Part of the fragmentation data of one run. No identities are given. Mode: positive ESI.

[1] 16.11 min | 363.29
vs [>70%] | 91.07
s [30-70%] | 159.12
m [10-30%] | 227.18
w [<10%] | 89.15, 133.22, 173.55, 195.32

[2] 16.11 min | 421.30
vs [>70%] | 81.03, 91.07, 217.14, 227.18
s [30-70%] | 159.12
m [10-30%] | 173.55
w [<10%] | 77.89, 89.15, 97.87, 99.49, 107.34, 108.07, 124.73, 126.32, 133.22, 149.08, 173.54, 200.19, 216.67, 225.22, 239.38, 243.56, 284.65, 285.70, 286.48, 331.22, 348.45, 387.44, 395.50, 421.60

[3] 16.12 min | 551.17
vs [>70%] | 551.18
s [30-70%] | 282.56, 295.60, 296.59, 313.63
w [<10%] | 78.00, 84.61, 85.13, 101.01, 171.31, 173.54, 173.55, 177.04, 204.92, 210.32, 219.14, 227.18, 244.83, 268.53, 277.05, 281.57, 289.82, 299.60, 310.62, 327.52, 551.13

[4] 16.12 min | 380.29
vs [>70%] | 195.32
s [30-70%] | 89.15, 133.22, 173.54
m [10-30%] | 91.07, 108.07, 363.67
w [<10%] | 63.95, 71.16, 87.18, 88.35, 91.62, 107.18, 108.70, 114.88, 130.22, 139.62, 151.25, 159.12, 176.13, 177.29, 179.95, 184.96, 193.42, 227.18, 244.18, 262.51, 289.06, 380.69

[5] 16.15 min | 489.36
vs [>70%] | 217.14, 227.18
s [30-70%] | 81.03, 91.07, 159.12
m [10-30%] | 353.25
w [<10%] | 76.73, 85.37, 87.39, 105.85, 116.25, 118.96, 164.01, 173.54, 173.55, 174.24, 181.03, 197.53, 228.18, 244.18, 250.46, 285.19, 295.23, 317.04, 343.75, 360.01, 381.06

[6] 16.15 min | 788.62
vs [>70%] | 173.54
s [30-70%] | 173.55, 227.18
m [10-30%] | 159.12, 244.18, 390.08
w [<10%] | 91.07, 93.28, 97.22, 116.25, 135.55, 146.99, 152.11, 205.35, 219.24, 448.35, 625.52

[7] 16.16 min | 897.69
vs [>70%] | 173.54
m [10-30%] | 159.12, 173.53, 217.14, 227.18, 353.25, 363.29
w [<10%] | 109.49, 111.48, 117.21, 124.88, 125.54, 129.29, 134.07, 146.15, 160.44, 166.56, 169.31, 173.52, 173.57, 176.20, 222.47, 231.03, 237.64, 244.15, 281.36, 286.13, 310.79, 365.44, 392.51, 421.30, 509.13, 576.27

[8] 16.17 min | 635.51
vs [>70%] | 227.18
s [30-70%] | 159.12
m [10-30%] | 91.07, 363.29, 431.34
w [<10%] | 173.54, 173.55, 228.18, 295.23

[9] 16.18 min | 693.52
vs [>70%] | 217.14, 227.18
s [30-70%] | 91.07, 159.12, 173.54, 353.25
m [10-30%] | 81.03, 363.29, 421.30
w [<10%] | 89.05, 101.17, 101.48, 111.60, 137.89, 151.42, 206.09, 228.18, 295.23, 304.25, 363.43, 418.95, 422.31, 513.03, 541.99, 561.32

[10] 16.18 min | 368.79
vs [>70%] | 368.79
s [30-70%] | 324.65
w [<10%] | 65.04, 70.02, 91.07, 109.00, 110.98, 117.99, 143.09, 159.15, 173.54, 173.54, 173.55, 182.04, 264.33, 325.10, 368.82

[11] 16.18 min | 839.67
vs [>70%] | 227.18
m [10-30%] | 91.07, 159.12, 363.29, 431.34
w [<10%] | 90.17, 94.14, 96.18, 103.29, 105.03, 109.43, 113.16, 117.39, 146.84, 146.85, 146.86, 157.36, 173.54, 173.55, 186.11, 201.48, 228.34, 234.96, 287.12, 295.23, 309.59, 310.59, 358.07, 371.13, 471.18

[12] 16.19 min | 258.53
vs [>70%] | 258.54
s [30-70%] | 58.12, 81.03
m [10-30%] | 91.07
w [<10%] | 57.13, 62.12, 72.24, 76.21, 80.22, 88.45, 90.87, 100.39, 114.20, 132.80, 145.95, 150.39, 158.01, 165.48, 173.54, 240.51, 258.50

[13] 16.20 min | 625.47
vs [>70%] | 217.14, 227.18
s [30-70%] | 91.07, 159.12, 353.25
m [10-30%] | 81.03, 173.55, 421.30, 539.07
w [<10%] | 79.27, 88.16, 93.65, 134.77, 173.54, 173.74, 176.59, 210.62, 228.18, 281.57, 282.56, 283.56, 295.23, 299.60, 300.61, 310.62, 363.29, 408.88, 422.31, 538.07, 539.94, 595.19, 605.07

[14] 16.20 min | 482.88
vs [>70%] | 89.15, 283.46, 284.46
s [30-70%] | 133.22
m [10-30%] | 90.15, 134.22, 173.54, 177.29, 467.82
w [<10%] | 85.19, 101.16, 138.96, 173.55, 178.29, 233.93, 239.39, 275.44, 285.46, 327.53, 355.74, 377.11, 442.82, 449.79, 466.85

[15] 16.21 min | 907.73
vs [>70%] | 227.18
s [30-70%] | 173.54, 363.29, 431.34
m [10-30%] | 159.12
w [<10%] | 96.38, 97.51, 114.78, 126.81, 136.29, 137.41, 140.72, 141.25, 149.00, 165.16, 170.60, 170.61, 366.66, 378.51, 425.50, 573.99, 581.91

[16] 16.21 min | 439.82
vs [>70%] | 89.15, 239.39, 357.50
s [30-70%] | 133.22, 240.39
m [10-30%] | 90.15, 91.07, 134.22, 173.54, 173.55, 358.51, 423.75
w [<10%] | 86.98, 101.16, 130.12, 130.21, 141.15, 141.27, 168.08, 177.29, 195.32, 219.14, 227.18, 244.18, 286.35, 333.21, 349.26, 397.70, 399.57, 422.77

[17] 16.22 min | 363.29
vs [>70%] | 91.07
s [30-70%] | 159.12
m [10-30%] | 227.18
w [<10%] | 89.15, 133.22, 173.54, 195.32

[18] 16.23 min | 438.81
vs [>70%] | 239.39
s [30-70%] | 89.15, 133.22
m [10-30%] | 357.50
w [<10%] | 71.16, 130.22, 134.22, 151.25, 173.54, 173.55, 177.29, 195.32, 240.39, 421.77

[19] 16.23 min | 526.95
vs [>70%] | 89.15, 133.22, 327.53
m [10-30%] | 173.54, 177.29, 328.53, 526.95
w [<10%] | 87.13, 90.15, 130.21, 134.22, 151.25, 195.32, 221.36, 239.39, 283.46, 509.91, 510.91

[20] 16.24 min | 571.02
vs [>70%] | 89.15, 133.22, 371.60
m [10-30%] | 173.54, 177.29, 372.60, 571.02
w [<10%] | 73.58, 87.13, 90.15, 108.19, 119.85, 130.22, 134.22, 138.82, 147.87, 178.29, 221.36, 283.46, 327.53, 397.34, 435.18, 458.94, 540.08, 545.65, 548.41, 553.98

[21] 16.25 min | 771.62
vs [>70%] | 227.18
m [10-30%] | 91.07, 159.12, 173.55, 363.29, 431.34
w [<10%] | 167.69, 173.53, 173.56, 228.18, 295.23, 364.29, 499.40

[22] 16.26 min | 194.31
vs [>70%] | 135.18, 194.31
m [10-30%] | 58.12, 107.16, 173.54
w [<10%] | 173.53, 173.55, 176.25

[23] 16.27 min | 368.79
vs [>70%] | 368.79
s [30-70%] | 324.65
w [<10%] | 91.07, 97.02, 173.54, 173.55

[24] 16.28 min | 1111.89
vs [>70%] | 173.54
m [10-30%] | 227.18, 363.29
w [<10%] | 106.59, 108.58, 109.13, 109.14, 110.70, 117.80, 122.19, 147.57, 159.12, 196.14, 213.39, 217.04, 227.69, 228.18, 302.54, 312.13, 348.83, 358.78, 431.34, 457.28, 867.49, 1073.95

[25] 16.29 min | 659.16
vs [>70%] | 89.15, 133.22
s [30-70%] | 459.74, 659.16
m [10-30%] | 87.13, 173.54, 173.55, 177.29, 460.74
w [<10%] | 130.21, 131.20, 134.22, 214.82, 221.36, 389.96, 477.58, 614.17

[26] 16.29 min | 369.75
vs [>70%] | 324.65, 369.79
s [30-70%] | 369.66, 369.75
m [10-30%] | 325.65
w [<10%] | 173.54, 369.63

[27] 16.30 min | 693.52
vs [>70%] | 217.14, 227.18
s [30-70%] | 159.12, 173.54, 353.25, 421.30
m [10-30%] | 81.03, 91.07, 363.29
w [<10%] | 152.49, 195.39, 199.98, 207.91, 257.87, 285.19, 295.23, 315.47, 367.02, 431.34, 489.36, 649.68

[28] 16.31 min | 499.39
vs [>70%] | 227.18
s [30-70%] | 91.07, 159.12
w [<10%] | 160.13, 173.54, 228.18, 295.23, 363.29

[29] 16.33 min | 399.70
vs [>70%] | 399.70
m [10-30%] | 173.54
w [<10%] | 66.09, 72.97, 78.26, 93.41, 134.38, 193.77, 310.62, 311.60, 316.28, 382.45, 387.19, 399.67

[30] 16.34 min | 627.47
vs [>70%] | 219.14, 227.18
s [30-70%] | 91.07, 159.12, 355.25
m [10-30%] | 83.03, 173.54, 173.55, 423.30
w [<10%] | 84.93, 89.15, 95.10, 99.80, 114.40, 116.47, 146.45, 153.32, 167.12, 199.84, 206.45, 219.00, 266.23, 295.23, 363.29, 376.90, 447.18, 558.63

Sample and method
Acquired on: Orbitrap ID-X
Sample: run type: blank; method: Orbitrap ID-X, positive mode, MS2
Data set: DOM Interlab-LCMS 2021 - lab13
